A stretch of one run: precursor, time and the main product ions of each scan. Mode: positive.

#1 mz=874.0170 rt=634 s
576.5071 100
600.5086 70
575.5019 64
856.7493 33
599.5057 24
574.4914 20
602.5206 17
601.5192 10
573.4848 9
871.0003 5

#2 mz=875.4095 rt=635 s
577.5214 100
575.5020 87
601.5212 87
603.5330 50
576.5063 24
602.5264 22
579.5378 12
857.7695 10
578.5125 8
690.6440 8

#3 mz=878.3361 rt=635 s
578.5238 100
604.5397 77
577.5200 53
603.5355 38
576.5083 24
580.5384 18
575.5044 14
579.5341 13
860.7805 4
605.5469 3

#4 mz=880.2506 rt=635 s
579.5258 100
605.5432 81
580.5308 77
578.5211 75
606.5460 61
604.5380 46
577.5135 42
581.5432 25
576.5064 17
582.5448 14

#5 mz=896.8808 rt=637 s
599.5044 100
879.7466 29
896.8776 26
262.2536 5
597.4887 4
264.2684 4
601.5208 4
612.6088 4
614.6232 4
263.2375 2

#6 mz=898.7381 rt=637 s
601.5189 100
599.5042 62
881.7573 33
600.5091 15
263.2377 3
863.7466 3
603.5299 2
577.5161 2
337.2763 2
339.2880 1

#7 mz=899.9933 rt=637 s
602.5230 100
600.5085 61
601.5198 56
882.7656 44
599.5048 32
864.7515 4
604.5374 3
263.2386 2
603.5367 2
339.2896 2

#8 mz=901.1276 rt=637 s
601.5203 100
603.5353 61
883.7753 17
599.5049 7
602.5237 7
600.5087 4
865.7640 2
265.2526 2
263.2375 2
339.2893 2

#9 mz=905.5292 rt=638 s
605.5436 100
604.5388 80
603.5303 66
606.5520 51
607.5577 42
602.5241 36
601.5203 11
887.7951 10
608.5605 9
888.8033 4

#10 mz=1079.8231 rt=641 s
1079.8185 100
195.0357 83
923.7941 13
921.7930 8
116.9672 7
602.5269 5
1061.9181 4
1062.7499 4
1076.4562 3
651.5414 3

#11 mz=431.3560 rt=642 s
237.0836 100
195.0366 77
165.0912 26
116.9686 25
166.0946 21
167.0963 9
206.1253 4
134.9797 4
163.1119 4
413.3703 4

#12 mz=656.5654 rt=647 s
656.5746 100
165.0874 13
309.0378 10
557.1651 7
228.1920 6
439.3681 3

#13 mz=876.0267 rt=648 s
576.5084 100
602.5240 98
578.5230 79
575.5051 55
601.5208 44
577.5202 44
858.7659 17
604.5392 16
603.5361 7
873.0121 3

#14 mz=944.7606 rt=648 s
944.7593 100
599.5016 15
613.4839 11
893.7234 7
491.3726 5
629.4802 4
875.7150 3
529.3865 2
927.8334 2
645.5742 2

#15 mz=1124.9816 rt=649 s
1124.9807 100
853.7304 19
851.7117 18
827.7131 17
825.6980 13
599.5034 10
575.5063 9
601.5200 9
571.4727 8
573.4899 7

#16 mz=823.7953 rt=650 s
550.4925 100
578.5234 68
524.4765 58
549.4891 47
523.4736 29
577.5200 28
552.5081 18
551.5025 10
522.4630 6
606.5559 6

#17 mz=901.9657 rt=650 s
602.5225 100
601.5188 73
604.5371 67
603.5345 52
884.7800 41
600.5075 10
866.7693 7
599.5040 5
898.9443 5
265.2528 5

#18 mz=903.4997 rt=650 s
603.5314 100
604.5376 51
602.5229 49
605.5438 35
601.5182 28
885.7839 9
606.5506 7
886.7912 4
901.8015 3
265.2522 3

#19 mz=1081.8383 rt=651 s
195.0362 100
1081.8357 62
653.5436 15
552.5067 12
610.4848 12
551.5040 9
626.5270 9
799.6772 9
652.5437 8
116.9690 7

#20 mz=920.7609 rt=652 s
621.5740 100
620.5707 90
619.5626 51
605.5432 51
604.5384 45
618.5544 23
606.5539 18
607.5571 17
575.5033 17
603.5358 14

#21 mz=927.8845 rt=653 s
628.5391 100
910.7959 95
630.5544 87
627.5353 49
629.5518 43
604.5390 37
602.5228 37
600.5078 31
654.5543 29
578.5233 28

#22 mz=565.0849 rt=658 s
371.0553 100
195.0367 24
329.0075 17
565.0856 8
310.9978 7
116.9678 4
268.9501 4
353.0497 3
134.9805 2
369.8847 1

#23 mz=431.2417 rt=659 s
237.0842 100
195.0367 70
116.9689 21
166.0953 7
165.0909 6
134.9789 4
167.0975 3
152.9896 2
164.1166 2
163.1126 1

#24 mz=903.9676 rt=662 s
604.5397 100
603.5361 57
602.5245 35
606.5547 31
601.5211 18
605.5513 16
886.7977 11
630.5529 4
900.9505 2
265.2536 2

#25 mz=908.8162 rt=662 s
607.5603 100
606.5563 78
608.5704 50
609.5747 48
635.5905 28
605.5517 24
579.5286 22
634.5874 20
578.5238 20
604.5375 6

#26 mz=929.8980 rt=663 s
630.5560 100
632.5712 95
912.8156 88
628.5406 64
602.5226 55
629.5507 49
631.5643 47
656.5693 41
580.5378 34
606.5555 27

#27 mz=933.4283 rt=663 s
633.5826 100
603.5360 77
635.5974 56
631.5662 50
659.5989 36
575.5044 31
605.5532 20
634.5848 6
687.6291 5
632.5681 5

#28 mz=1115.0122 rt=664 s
1114.9963 100
687.6304 72
685.6137 71
601.5211 65
841.7278 24
967.8819 12
603.5346 12
575.5078 8
984.9028 6
561.4899 6

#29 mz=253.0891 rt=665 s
195.0366 100
116.9685 85
59.0641 45
253.0891 9
134.9776 7
152.9886 4
114.9531 3
88.9371 3
59.0884 1

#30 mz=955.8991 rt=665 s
654.5544 100
656.5735 88
938.8255 85
606.5547 75
605.5518 52
634.5890 37
653.5535 33
655.5674 28
315.2681 21
937.7609 16

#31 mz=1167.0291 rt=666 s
1167.0201 100
893.7617 21
867.7493 14
869.7585 13
601.5215 6
613.5211 5
599.5028 5
1107.9628 5
879.7458 4
587.5009 4

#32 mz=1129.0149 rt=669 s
1129.0154 100
855.7469 59
575.5049 21
577.5208 18
599.5043 16
573.4900 15
829.7303 10
601.5204 9
603.5349 6
1111.9879 5

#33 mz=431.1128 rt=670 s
237.0831 100
195.0357 68
116.9679 20
431.1106 5
134.9786 3
165.0903 3
166.0944 2
152.9890 2

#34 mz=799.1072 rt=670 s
411.0472 100
217.0176 46
605.0781 31
587.0601 10
799.1049 10
393.0381 5
525.4896 4
411.7491 2
604.0303 2
781.1042 2

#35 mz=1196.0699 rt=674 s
1196.0626 100
896.7813 17
898.8021 8
895.7798 6
616.5400 5
615.5389 4
897.7931 3
601.5239 3
1179.0442 2
602.5229 2

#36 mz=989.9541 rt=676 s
689.6392 100
690.6426 90
688.6329 50
605.5435 40
604.5363 40
603.5312 38
691.6537 37
692.6548 35
687.6285 34
606.5480 24

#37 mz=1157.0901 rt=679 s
601.5216 100
603.5366 73
883.7786 68
857.7634 61
577.5206 42
575.5057 32
1140.0187 19
855.7467 15
859.7786 10
605.5507 8

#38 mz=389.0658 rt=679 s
195.0365 100
116.9684 35
371.0557 17
389.0663 6
134.9782 5
152.9891 3
329.0085 2
310.9995 1

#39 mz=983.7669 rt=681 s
983.7657 100
631.5598 12
685.6218 7
633.5788 7
603.5349 6
601.5270 5
898.8355 4
635.6000 3
603.5089 3
923.7545 2

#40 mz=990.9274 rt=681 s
990.9254 100
691.6486 10
905.7567 9
690.6412 9
692.6579 8
604.5309 8
689.6377 6
693.6642 6
603.5286 4
605.5306 3

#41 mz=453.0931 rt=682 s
259.0652 100
217.0173 43
453.0932 27

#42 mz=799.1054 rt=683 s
411.0471 100
217.0175 58
605.0749 28
799.1089 16
587.0571 8
781.0913 4
393.0389 3
524.4706 1

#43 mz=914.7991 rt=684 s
914.8011 100
486.4311 16
165.0905 10
429.3742 7
601.5204 3
615.5327 3
617.5513 3
897.8148 3
897.7695 3
485.4224 2

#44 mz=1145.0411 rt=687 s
1145.0427 100
871.7808 17
577.5207 12
615.5361 10
589.5195 7
601.5231 4
591.5314 4
575.5020 3
605.5535 3
587.5109 2

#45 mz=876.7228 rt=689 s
577.5212 100
603.5370 71
579.5328 14
575.5059 13
576.5089 8
602.5244 8
578.5233 7
876.7109 7
859.7771 5
601.5215 2

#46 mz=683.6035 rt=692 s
683.5991 100
165.0913 27
427.3569 13
205.1226 5
445.3638 3
681.4319 2
149.0980 2
177.0934 2
231.1369 2
203.1090 2

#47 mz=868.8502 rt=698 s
868.8477 100
612.6070 12
262.2528 12
264.2677 4
571.4751 3
581.5411 3
586.5920 3
547.4801 2
599.5059 2
614.6248 2

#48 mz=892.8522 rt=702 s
892.8518 100
612.6107 14
262.2536 12
593.5487 2
591.5378 2
605.5512 1
577.5233 1
619.5672 1
592.5424 1
827.6696 1

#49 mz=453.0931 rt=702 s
259.0649 100
217.0184 34
453.0944 32
258.2678 3
195.0347 2

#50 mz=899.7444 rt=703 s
602.5247 100
600.5082 62
601.5211 54
882.7661 47
599.5034 36
864.7573 4
604.5396 3
263.2374 3
896.9460 2
578.5227 2

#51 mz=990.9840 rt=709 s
691.6614 100
717.6778 84
577.5203 74
689.6458 48
605.5512 45
905.7590 4
987.8084 4
973.9181 2
745.7169 2
549.4883 2

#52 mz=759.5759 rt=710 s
759.5778 100
184.0753 19
165.0938 2
185.0822 2
539.5072 2
281.0480 1

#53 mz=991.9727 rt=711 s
718.6780 100
692.6644 97
578.5234 65
577.5196 49
691.6624 36
717.6788 33
690.6500 29
606.5517 27
879.7401 20
906.7657 17

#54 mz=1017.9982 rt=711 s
718.6813 100
604.5400 54
717.6776 43
603.5356 39
720.6966 21
716.6646 17
719.6939 8
744.6955 7
715.6616 7
576.5068 5

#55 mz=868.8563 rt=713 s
868.8508 100
612.6091 16
262.2535 15
264.2688 3
571.4752 2
586.5936 2
614.6267 1
547.4728 1
851.7181 1
392.3905 1

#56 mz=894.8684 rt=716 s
894.8658 100
612.6089 11
262.2531 9
614.6232 6
264.2683 5
877.7300 4
597.4882 3
599.5058 2
578.5267 1
573.4850 1

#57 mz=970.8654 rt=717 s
970.8609 100
542.4938 18
165.0907 5
429.3745 2
904.7612 1
599.5046 1
114.1281 1
673.6340 1
601.5290 1
601.5146 1

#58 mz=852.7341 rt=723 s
579.5312 100
578.5247 51
551.5060 30
553.5119 24
552.5103 24
577.5226 15
850.0078 5
550.4941 3
850.0671 3
607.5587 3

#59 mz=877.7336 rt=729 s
877.7304 100
578.5239 24
604.5391 16
577.5200 13
603.5345 7
576.5077 3
580.5364 2
575.5054 2
579.5314 2
597.4887 1

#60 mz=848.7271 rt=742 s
575.5053 100
551.5040 43
549.4886 33
603.5352 16
577.5192 16
547.4746 3
831.7438 3
550.4921 3
548.4776 2
602.5246 2

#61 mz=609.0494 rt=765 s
393.0372 100
609.0496 18
217.0186 12
548.9584 2
350.9890 2
306.9274 2
395.0042 1

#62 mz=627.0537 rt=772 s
239.0000 100
433.0284 82
609.0491 45
393.0372 42
627.0556 27
217.0181 16
450.9795 8
540.8865 4
348.8762 3
584.9539 1

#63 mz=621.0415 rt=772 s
427.0132 100
621.0443 90
603.0322 49
324.9085 18
232.9830 11
445.0191 7
340.9046 5
366.9564 4
445.0349 3
148.8873 3

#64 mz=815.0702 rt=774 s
603.0306 100
621.0417 95
797.0606 65
427.0135 49
815.0715 49
445.0251 5
324.9052 4
500.9282 2
232.9870 2
342.9203 1

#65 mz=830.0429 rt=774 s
618.0052 100
812.0362 45
441.9877 21
636.0186 10
830.0431 4
575.9606 2
515.9016 2
339.8842 2

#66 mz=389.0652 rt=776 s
195.0368 100
116.9690 31
371.0556 17
389.0661 6
134.9789 5
152.9890 3
329.0082 2

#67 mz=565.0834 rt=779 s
371.0553 100
195.0360 26
329.0077 16
565.0840 8
310.9975 6
268.9497 3
353.0445 3
116.9680 3
295.0021 1
369.8867 1

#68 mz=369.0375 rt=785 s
369.0394 100
195.0353 36
193.0209 23
116.9686 20
326.9920 19
351.0274 12
308.9870 10
350.9582 10
128.9664 8
156.9996 7

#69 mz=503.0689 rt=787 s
195.0362 100
503.0703 36
309.0414 24
116.9686 20
253.0893 20
59.0634 14
476.0699 4
445.0222 3
134.9786 2

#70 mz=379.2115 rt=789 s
149.0242 100
214.9570 98
195.0370 65
256.9998 47
116.9692 30
198.9571 28
236.1419 23
196.9479 23
143.1550 22
121.0271 21

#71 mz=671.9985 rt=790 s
441.9872 100
618.0065 66
636.0179 39
671.9949 31
477.9654 17
339.8843 7
515.9007 4
371.8722 4
195.0363 4
611.9210 1

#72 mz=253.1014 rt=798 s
195.0358 100
116.9684 75
59.0639 46
134.9785 6
114.9522 3
152.9885 3
88.9378 3

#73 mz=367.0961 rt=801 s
309.0415 100
59.0640 85
367.0938 54
195.0355 19
340.0885 5
348.9631 4
116.9667 1

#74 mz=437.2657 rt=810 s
195.0361 100
256.9657 82
437.2632 72
59.0644 69
377.0677 30
332.9279 26
116.9674 25
232.9790 19
376.9904 18
196.0417 9

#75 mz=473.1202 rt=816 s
279.0929 100
195.0356 98
390.9739 22
116.9679 19
473.1179 16
237.0820 8
201.0442 6
412.9383 5
306.8798 3
134.9784 2

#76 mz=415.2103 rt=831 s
415.2090 100
256.9657 28
355.0749 6
303.0859 5
332.9273 4
355.0039 3
355.1122 3
221.1294 2
195.0391 2
234.8889 2

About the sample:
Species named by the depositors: Homo sapiens/Rattus norvegicus
Method: QTOF positive mode
Project: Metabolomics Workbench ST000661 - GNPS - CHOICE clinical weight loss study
